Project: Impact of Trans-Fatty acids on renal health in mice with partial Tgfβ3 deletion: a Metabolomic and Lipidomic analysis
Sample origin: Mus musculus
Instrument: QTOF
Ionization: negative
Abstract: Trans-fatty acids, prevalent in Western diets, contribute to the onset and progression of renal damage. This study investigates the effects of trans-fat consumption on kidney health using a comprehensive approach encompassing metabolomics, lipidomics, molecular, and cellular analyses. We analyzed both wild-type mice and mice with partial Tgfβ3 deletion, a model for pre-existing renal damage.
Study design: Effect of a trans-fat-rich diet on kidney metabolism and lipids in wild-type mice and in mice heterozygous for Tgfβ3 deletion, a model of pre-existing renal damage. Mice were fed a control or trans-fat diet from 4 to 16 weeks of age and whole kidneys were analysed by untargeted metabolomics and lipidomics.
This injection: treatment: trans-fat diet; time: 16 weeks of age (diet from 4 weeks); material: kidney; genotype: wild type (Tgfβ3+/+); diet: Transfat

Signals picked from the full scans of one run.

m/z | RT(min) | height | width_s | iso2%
256.938 | 7.48 | 1.3e3 | 10 | -
285.927 | 7.52 | 9.3e2 | 33 | -
699.123 | 7.57 | 1.0e3 | 191 | -
146.961 | 7.58 | 1.3e3 | 28 | -
221.969 | 7.62 | 8.4e2 | 8 | -
186.933 | 7.67 | 1.2e3 | 27 | -
225.005 | 7.70 | 9.8e2 | 14 | -
401.975 | 7.70 | 9.1e2 | 105 | -
386.983 | 7.73 | 9.0e2 | 113 | -
352.861 | 7.75 | 1.7e3 | 30 | -
365.921 | 7.75 | 1.0e3 | 142 | -
376.951 | 7.77 | 1.1e3 | 141 | -
201.895 | 7.77 | 9.0e2 | 150 | -
180.917 | 7.82 | 1.3e3 | 93 | -
292.982 | 7.82 | 8.4e2 | 22 | -
736.519 | 7.83 | 1.8e3 | 13 | -
146.957 | 7.83 | 1.4e3 | 7 | -
236.951 | 7.83 | 1.2e3 | 18 | -
726.120 | 7.83 | 1.0e3 | 199 | -
151.894 | 7.83 | 9.0e2 | 44 | -
160.893 | 7.87 | 9.8e2 | 321 | -
218.984 | 7.87 | 9.1e2 | 35 | -
745.048 | 7.88 | 1.2e3 | 186 | -
737.522 | 7.88 | 9.9e2 | 13 | -
180.900 | 7.98 | 1.5e3 | 33 | -
256.934 | 8.07 | 1.4e3 | 174 | -
150.964 | 8.07 | 8.7e2 | 51 | -
746.045 | 8.10 | 1.7e3 | 162 | -
373.045 | 8.10 | 9.1e2 | 139 | -
292.983 | 8.10 | 8.9e2 | 35 | -
262.859 | 8.10 | 8.8e2 | 86 | -
206.988 | 8.12 | 3.0e3 | 64 | -
237.020 | 8.12 | 1.1e3 | 204 | -
211.916 | 8.12 | 9.3e2 | 72 | -
128.932 | 8.12 | 8.6e2 | 213 | -
236.949 | 8.12 | 8.5e2 | 14 | -
176.950 | 8.13 | 9.8e2 | 6 | -
448.976 | 8.15 | 1.3e3 | 179 | -
256.953 | 8.17 | 1.4e3 | 76 | -
326.903 | 8.17 | 8.8e2 | 34 | -
947.982 | 8.18 | 8.9e2 | 20 | -
236.950 | 8.20 | 8.5e2 | 46 | -
352.859 | 8.22 | 1.5e3 | 20 | -
118.940 | 8.22 | 9.1e2 | 102 | -
120.939 | 8.22 | 9.1e2 | 68 | -
97.932 | 8.23 | 1.0e3 | 52 | -
289.907 | 8.23 | 9.6e2 | 87 | -
281.968 | 8.32 | 9.2e2 | 64 | -
357.027 | 8.35 | 1.6e3 | 296 | -
283.008 | 8.35 | 9.2e2 | 95 | -
754.077 | 8.37 | 2.6e3 | 202 | -
744.047 | 8.37 | 2.0e3 | 189 | -
176.952 | 8.40 | 9.0e2 | 8 | -
451.969 | 8.40 | 8.9e2 | 221 | -
299.936 | 8.43 | 2.9e3 | 506 | -
225.005 | 8.47 | 1.0e3 | 62 | -
175.962 | 8.48 | 9.4e2 | 22 | -
747.045 | 8.48 | 8.8e2 | 134 | -
283.008 | 8.48 | 8.4e2 | 41 | -
146.959 | 8.55 | 1.3e3 | 8 | -
652.102 | 8.60 | 8.4e2 | 61 | -
180.900 | 8.62 | 1.5e3 | 134 | -
172.867 | 8.62 | 8.3e2 | 195 | -
146.963 | 8.63 | 1.2e3 | 4 | -
160.987 | 8.63 | 1.2e3 | 23 | -
311.962 | 8.65 | 9.3e2 | 275 | -
523.989 | 8.67 | 1.3e3 | 182 | -
444.023 | 8.67 | 8.4e2 | 10 | -
440.888 | 8.67 | 8.4e2 | 236 | -
756.076 | 8.70 | 1.5e3 | 195 | -
352.859 | 8.73 | 1.4e3 | 9 | -
249.981 | 8.73 | 1.1e3 | 10 | -
291.883 | 8.75 | 8.3e2 | 12 | -
160.975 | 8.78 | 9.2e2 | 10 | -
449.971 | 8.82 | 1.7e3 | 254 | -
301.932 | 8.82 | 1.3e3 | 186 | -
608.039 | 8.83 | 1.1e3 | 506 | -
151.895 | 8.83 | 9.8e2 | 58 | -
180.917 | 8.88 | 1.5e3 | 48 | -
255.942 | 8.88 | 1.2e3 | 154 | -
596.010 | 8.93 | 1.6e3 | 303 | -
320.887 | 8.95 | 1.6e3 | 350 | -
671.030 | 8.97 | 9.3e2 | 374 | -
176.956 | 8.97 | 9.2e2 | 15 | -
956.981 | 8.98 | 2.0e3 | 19 | -
68.996 | 9.02 | 1.0e3 | 49 | -
374.955 | 9.08 | 2.4e3 | 258 | -
289.905 | 9.10 | 9.4e2 | 17 | -
727.118 | 9.10 | 8.4e2 | 189 | -
534.022 | 9.12 | 1.2e3 | 330 | -
206.988 | 9.13 | 2.7e3 | 23 | -
521.992 | 9.13 | 2.2e3 | 262 | -
340.985 | 9.13 | 9.5e2 | 116 | -
183.923 | 9.15 | 9.1e2 | 30 | -
330.953 | 9.17 | 1.8e3 | 294 | -
376.950 | 9.18 | 1.2e3 | 33 | -
221.968 | 9.20 | 1.1e3 | 12 | -
598.008 | 9.22 | 1.1e3 | 266 | -
522.993 | 9.27 | 1.0e3 | 249 | -
820.064 | 9.27 | 8.6e2 | 26 | -
146.962 | 9.28 | 1.6e3 | 29 | -
211.917 | 9.28 | 8.6e2 | 68 | -
295.993 | 9.30 | 1.0e3 | 20 | -
283.008 | 9.30 | 8.4e2 | 11 | -
819.068 | 9.30 | 8.4e2 | 34 | -
971.993 | 9.33 | 1.3e3 | 7 | -
217.861 | 9.38 | 1.3e3 | 89 | -
529.238 | 9.40 | 1.2e3 | 12 | -
486.277 | 9.42 | 3.0e3 | 9 | -
560.215 | 9.42 | 2.6e3 | 18 | -
58.959 | 9.42 | 2.4e3 | 28 | -
253.919 | 9.42 | 1.9e3 | 30 | -
554.223 | 9.42 | 1.4e3 | 16 | -
225.007 | 9.42 | 1.3e3 | 24 | -
218.868 | 9.42 | 1.3e3 | 60 | -
221.025 | 9.42 | 1.0e3 | 241 | -
94.919 | 9.42 | 1.0e3 | 43 | -
310.177 | 9.42 | 9.1e2 | 147 | -
135.902 | 9.43 | 2.7e3 | 33 | -
514.276 | 9.43 | 2.7e3 | 12 | -
90.905 | 9.43 | 1.7e3 | 23 | -
239.905 | 9.43 | 1.5e3 | 155 | -
338.875 | 9.43 | 1.4e3 | 49 | -
528.238 | 9.43 | 1.2e3 | 10 | -
850.953 | 9.43 | 1.2e3 | 60 | -
906.597 | 9.43 | 1.1e3 | 10 | 45
525.240 | 9.43 | 1.1e3 | 6 | -
974.933 | 9.43 | 1.1e3 | 66 | -
924.938 | 9.43 | 8.7e2 | 429 | -
474.287 | 9.43 | 8.3e2 | 28 | -
221.948 | 9.45 | 2.2e3 | 403 | -
495.324 | 9.45 | 2.1e3 | 13 | -
117.930 | 9.45 | 1.5e3 | 105 | -
531.239 | 9.45 | 1.5e3 | 11 | -
397.227 | 9.45 | 1.3e3 | 663 | -
611.320 | 9.45 | 1.1e3 | 14 | -
635.411 | 9.45 | 1.1e3 | 14 | -
916.620 | 9.45 | 1.0e3 | 13 | -
262.859 | 9.45 | 9.8e2 | 35 | -
976.946 | 9.45 | 9.7e2 | 17 | -
128.933 | 9.45 | 9.7e2 | 59 | -
861.674 | 9.45 | 8.7e2 | 11 | -
242.983 | 9.45 | 8.3e2 | 51 | -
93.909 | 9.47 | 2.5e3 | 37 | -
352.859 | 9.47 | 1.9e3 | 123 | -
564.251 | 9.47 | 1.6e3 | 12 | -
123.005 | 9.47 | 9.6e2 | 48 | -
120.939 | 9.47 | 9.3e2 | 80 | -
561.217 | 9.47 | 9.1e2 | 19 | -
530.240 | 9.47 | 8.9e2 | 8 | -
114.949 | 9.47 | 8.6e2 | 172 | -
114.989 | 9.48 | 2.8e3 | 386 | -
546.189 | 9.48 | 2.7e3 | 17 | -
552.267 | 9.48 | 2.6e3 | 13 | 37
299.027 | 9.48 | 1.4e3 | 96 | -
122.931 | 9.48 | 1.1e3 | 17 | -
61.989 | 9.48 | 1.1e3 | 65 | -
548.186 | 9.50 | 2.1e3 | 17 | -
160.989 | 9.50 | 1.8e3 | 60 | -
373.046 | 9.50 | 1.0e3 | 62 | -
57.951 | 9.50 | 9.0e2 | 71 | -
931.944 | 9.52 | 1.6e3 | 167 | -
137.899 | 9.52 | 9.2e2 | 101 | -
174.878 | 9.52 | 8.6e2 | 28 | -
950.946 | 9.53 | 1.9e3 | 186 | -
152.898 | 9.53 | 8.9e2 | 17 | -
292.983 | 9.55 | 9.2e2 | 64 | -
121.029 | 9.60 | 8.6e2 | 47 | -
304.914 | 9.63 | 3.1e3 | 494 | -
792.493 | 9.63 | 1.2e3 | 19 | -
420.844 | 9.65 | 1.3e3 | 113 | -
920.594 | 9.67 | 2.8e3 | 16 | 26
682.054 | 9.68 | 9.7e2 | 17 | -
180.911 | 9.70 | 1.2e3 | 11 | -
874.590 | 9.72 | 1.1e3 | 21 | -
793.497 | 9.75 | 8.6e2 | 16 | -
129.936 | 9.77 | 8.3e2 | 76 | -
755.078 | 9.78 | 1.7e3 | 297 | -
236.951 | 9.80 | 1.1e3 | 38 | -
144.923 | 9.82 | 9.7e2 | 70 | -
386.983 | 9.82 | 8.4e2 | 28 | -
352.865 | 9.83 | 1.6e3 | 6 | -
255.939 | 9.85 | 9.0e2 | 7 | -
744.047 | 9.87 | 1.7e3 | 257 | -
384.936 | 9.87 | 8.6e2 | 44 | -
651.104 | 9.88 | 1.0e3 | 201 | -
225.006 | 9.88 | 1.0e3 | 18 | -
503.066 | 9.90 | 1.4e3 | 189 | -
256.953 | 9.90 | 9.8e2 | 52 | -
275.905 | 9.92 | 8.9e2 | 89 | -
311.962 | 9.92 | 8.8e2 | 38 | -
746.045 | 9.93 | 1.4e3 | 258 | -
244.974 | 9.93 | 1.0e3 | 61 | -
915.599 | 9.93 | 9.1e2 | 24 | -
356.030 | 10.00 | 2.5e3 | 172 | -
291.883 | 10.00 | 9.3e2 | 25 | -
1066.652 | 10.02 | 1.4e3 | 20 | -
403.048 | 10.02 | 1.2e3 | 163 | -
433.966 | 10.02 | 9.5e2 | 48 | -
430.006 | 10.05 | 1.4e3 | 231 | -
235.926 | 10.07 | 2.5e3 | 365 | -
1067.654 | 10.07 | 9.2e2 | 22 | -
369.012 | 10.07 | 8.4e2 | 164 | -
413.003 | 10.08 | 1.3e3 | 254 | -
196.920 | 10.08 | 9.2e2 | 279 | -
146.961 | 10.10 | 1.4e3 | 51 | -
295.992 | 10.12 | 1.2e3 | 75 | -
225.006 | 10.13 | 1.1e3 | 38 | -
558.233 | 10.15 | 1.9e3 | 11 | 60
568.262 | 10.15 | 1.2e3 | 13 | -
549.338 | 10.15 | 1.0e3 | 13 | -
176.953 | 10.15 | 9.9e2 | 20 | -
801.136 | 10.15 | 9.3e2 | 191 | -
134.895 | 10.15 | 9.0e2 | 153 | -
844.486 | 10.17 | 2.0e3 | 15 | -
858.596 | 10.18 | 1.4e3 | 12 | -
146.963 | 10.18 | 1.1e3 | 10 | -
248.080 | 10.18 | 1.1e3 | 25 | -
972.587 | 10.20 | 1.7e3 | 16 | -
1086.679 | 10.30 | 1.4e3 | 13 | -
577.086 | 10.30 | 1.2e3 | 247 | -
745.047 | 10.32 | 1.1e3 | 258 | -
1087.681 | 10.35 | 8.3e2 | 18 | -
218.868 | 10.37 | 9.9e2 | 208 | -
120.939 | 10.38 | 1.0e3 | 81 | -
211.021 | 10.42 | 1.1e3 | 134 | -
330.031 | 10.47 | 1.3e3 | 198 | -
394.891 | 10.47 | 1.0e3 | 103 | -
1049.936 | 10.48 | 9.1e2 | 280 | -
747.044 | 10.48 | 8.9e2 | 173 | -
293.987 | 10.52 | 2.1e3 | 254 | -
363.927 | 10.53 | 1.3e3 | 123 | -
110.978 | 10.53 | 1.3e3 | 11 | -
725.122 | 10.55 | 1.2e3 | 78 | -
176.953 | 10.55 | 9.4e2 | 21 | -
129.976 | 10.57 | 2.1e3 | 371 | -
256.935 | 10.57 | 1.5e3 | 219 | -
1084.663 | 10.58 | 2.2e3 | 12 | -
329.958 | 10.58 | 1.5e3 | 172 | -
773.142 | 10.58 | 1.0e3 | 157 | -
256.952 | 10.58 | 8.7e2 | 10 | -
1038.657 | 10.60 | 2.0e3 | 12 | 38
146.961 | 10.60 | 1.4e3 | 20 | -
239.905 | 10.60 | 1.2e3 | 31 | -
357.027 | 10.62 | 1.4e3 | 182 | -
352.855 | 10.63 | 1.6e3 | 13 | -
1225.741 | 10.65 | 1.8e3 | 13 | 34
281.968 | 10.65 | 8.6e2 | 44 | -
1271.747 | 10.67 | 1.4e3 | 12 | -
340.985 | 10.68 | 9.9e2 | 256 | -
236.949 | 10.70 | 8.3e2 | 49 | -
383.354 | 10.72 | 9.9e2 | 29 | -
218.984 | 10.77 | 1.0e3 | 161 | -
368.006 | 10.77 | 8.3e2 | 179 | -
193.030 | 10.78 | 9.1e2 | 176 | -
292.985 | 10.78 | 8.7e2 | 43 | -
288.936 | 10.80 | 1.6e3 | 318 | -
670.029 | 10.82 | 1.6e3 | 252 | -
296.991 | 10.82 | 9.7e2 | 29 | -
876.605 | 10.87 | 2.3e3 | 13 | 22
146.963 | 10.87 | 1.5e3 | 22 | -
420.844 | 10.87 | 1.4e3 | 229 | -
672.027 | 10.87 | 1.1e3 | 244 | -
742.547 | 10.88 | 2.1e3 | 15 | -
256.953 | 10.88 | 9.1e2 | 11 | -
180.917 | 10.90 | 1.4e3 | 123 | -
990.599 | 10.90 | 9.7e2 | 16 | -
104.929 | 10.90 | 8.8e2 | 28 | -
726.118 | 10.90 | 8.5e2 | 167 | -
794.509 | 10.92 | 2.9e3 | 15 | 22
800.137 | 10.93 | 1.2e3 | 176 | -
1052.944 | 10.93 | 1.0e3 | 240 | -
377.948 | 10.93 | 8.4e2 | 114 | -
448.976 | 10.95 | 1.4e3 | 236 | -
225.006 | 10.95 | 1.2e3 | 33 | -
743.545 | 10.97 | 1.3e3 | 18 | -
119.947 | 10.97 | 9.0e2 | 52 | -
262.859 | 10.98 | 9.9e2 | 58 | -
233.861 | 10.98 | 8.5e2 | 170 | -
160.977 | 11.00 | 1.0e3 | 7 | -
237.020 | 11.00 | 8.5e2 | 108 | -
327.185 | 11.02 | 1.3e3 | 270 | -
176.951 | 11.02 | 9.4e2 | 27 | -
282.011 | 11.03 | 1.3e3 | 166 | -
194.924 | 11.03 | 1.3e3 | 211 | -
239.906 | 11.10 | 9.0e2 | 24 | -
774.143 | 11.10 | 8.3e2 | 102 | -
206.988 | 11.12 | 2.2e3 | 9 | -
1136.654 | 11.12 | 1.7e3 | 13 | 28
1051.944 | 11.12 | 1.2e3 | 253 | -
174.878 | 11.12 | 9.1e2 | 157 | -
283.008 | 11.12 | 8.3e2 | 49 | -
180.900 | 11.18 | 1.0e3 | 20 | -
292.983 | 11.18 | 9.8e2 | 44 | -
429.048 | 11.20 | 2.1e3 | 172 | -
449.971 | 11.22 | 2.0e3 | 168 | -
374.955 | 11.23 | 2.5e3 | 166 | -
362.943 | 11.23 | 8.3e2 | 135 | -
176.956 | 11.23 | 8.3e2 | 8 | -
262.859 | 11.25 | 8.6e2 | 48 | -
597.011 | 11.28 | 1.0e3 | 251 | -
371.958 | 11.28 | 8.9e2 | 165 | -
226.966 | 11.33 | 1.5e3 | 209 | -
160.989 | 11.35 | 1.4e3 | 120 | -
860.610 | 11.37 | 1.7e3 | 19 | -
252.997 | 11.38 | 2.8e3 | 185 | -
959.526 | 11.38 | 1.1e3 | 13 | -
974.603 | 11.40 | 2.3e3 | 15 | 25
114.934 | 11.40 | 8.9e2 | 54 | -
295.992 | 11.41 | 1.3e3 | 168 | -
352.860 | 11.43 | 1.8e3 | 38 | -
248.080 | 11.43 | 8.8e2 | 36 | -
861.613 | 11.45 | 9.3e2 | 19 | -
865.503 | 11.46 | 1.1e3 | 20 | -
814.540 | 11.48 | 3.0e3 | 33 | -
846.501 | 11.48 | 2.3e3 | 16 | -
799.140 | 11.48 | 1.5e3 | 209 | -
123.005 | 11.48 | 8.7e2 | 22 | -
760.557 | 11.50 | 1.8e3 | 12 | -
714.553 | 11.53 | 1.1e3 | 14 | -
735.521 | 11.55 | 8.7e2 | 29 | -
882.528 | 11.56 | 1.1e3 | 26 | -
797.517 | 11.56 | 9.4e2 | 34 | -
890.472 | 11.58 | 1.4e3 | 28 | -
534.021 | 11.58 | 1.3e3 | 253 | -
159.981 | 11.58 | 1.2e3 | 119 | -
352.861 | 11.60 | 1.3e3 | 9 | -
239.905 | 11.61 | 1.1e3 | 58 | -
68.996 | 11.61 | 9.1e2 | 126 | -
518.039 | 11.61 | 8.5e2 | 69 | -
881.524 | 11.63 | 2.0e3 | 36 | -
686.532 | 11.63 | 1.4e3 | 33 | -
554.480 | 11.63 | 8.8e2 | 15 | -
815.544 | 11.63 | 8.7e2 | 39 | -
876.500 | 11.63 | 8.5e2 | 39 | -
841.502 | 11.65 | 1.5e3 | 18 | -
499.969 | 11.65 | 1.3e3 | 144 | -
326.904 | 11.65 | 1.1e3 | 108 | -
150.963 | 11.66 | 8.5e2 | 41 | -
818.505 | 11.68 | 1.4e3 | 33 | -
281.967 | 11.68 | 9.2e2 | 13 | -
221.975 | 11.71 | 8.4e2 | 8 | -
248.962 | 11.73 | 2.4e3 | 274 | -
793.502 | 11.76 | 3.0e3 | 39 | 23
242.944 | 11.78 | 2.9e3 | 367 | -
817.501 | 11.78 | 2.7e3 | 40 | -
981.940 | 11.78 | 1.2e3 | 365 | -
129.880 | 11.78 | 9.5e2 | 27 | -
74.991 | 11.80 | 8.6e2 | 48 | -
102.934 | 11.81 | 2.0e3 | 297 | -
176.951 | 11.81 | 9.3e2 | 26 | -
880.084 | 11.83 | 1.1e3 | 71 | -
430.048 | 11.83 | 9.6e2 | 66 | -
401.975 | 11.83 | 9.4e2 | 238 | -
378.919 | 11.85 | 1.8e3 | 227 | -
330.953 | 11.86 | 1.9e3 | 184 | -
365.921 | 11.86 | 1.1e3 | 60 | -
820.064 | 11.88 | 1.7e3 | 251 | -
765.575 | 11.88 | 1.5e3 | 26 | -
822.062 | 11.93 | 9.0e2 | 197 | -
521.992 | 11.96 | 2.5e3 | 228 | -
764.564 | 11.96 | 9.1e2 | 18 | -
283.008 | 11.96 | 8.7e2 | 65 | -
763.559 | 12.01 | 1.8e3 | 24 | -
294.954 | 12.01 | 1.1e3 | 191 | -
465.921 | 12.01 | 8.8e2 | 174 | -
292.985 | 12.05 | 1.0e3 | 25 | -
598.008 | 12.10 | 1.4e3 | 215 | -
146.961 | 12.10 | 1.0e3 | 14 | -
131.951 | 12.10 | 9.0e2 | 22 | -
812.547 | 12.10 | 9.0e2 | 17 | -
818.066 | 12.11 | 2.2e3 | 252 | -
352.860 | 12.11 | 1.8e3 | 24 | -
301.932 | 12.11 | 1.4e3 | 248 | -
698.557 | 12.11 | 1.1e3 | 12 | -
821.064 | 12.15 | 1.2e3 | 230 | -
289.907 | 12.15 | 9.3e2 | 159 | -
142.897 | 12.15 | 8.6e2 | 33 | -
523.989 | 12.16 | 1.4e3 | 164 | -
236.950 | 12.16 | 9.0e2 | 9 | -
446.906 | 12.18 | 8.9e2 | 203 | -
262.859 | 12.18 | 8.4e2 | 29 | -
669.382 | 12.20 | 2.5e3 | 12 | 38
570.466 | 12.20 | 1.5e3 | 16 | -
534.489 | 12.21 | 1.9e3 | 10 | -
597.484 | 12.21 | 1.3e3 | 15 | -
176.954 | 12.21 | 1.3e3 | 32 | -
394.891 | 12.21 | 1.1e3 | 105 | -
255.233 | 12.21 | 9.1e2 | 266 | -
331.027 | 12.21 | 8.6e2 | 27 | -
804.529 | 12.21 | 8.6e2 | 22 | -
310.931 | 12.23 | 2.0e3 | 263 | -
748.514 | 12.23 | 1.1e3 | 37 | -
129.867 | 12.25 | 1.1e3 | 72 | -
819.067 | 12.26 | 1.5e3 | 245 | -
384.936 | 12.26 | 9.9e2 | 139 | -
225.006 | 12.26 | 9.9e2 | 50 | -
299.935 | 12.28 | 3.0e3 | 251 | -
160.975 | 12.28 | 8.3e2 | 34 | -
180.899 | 12.30 | 1.3e3 | 60 | -
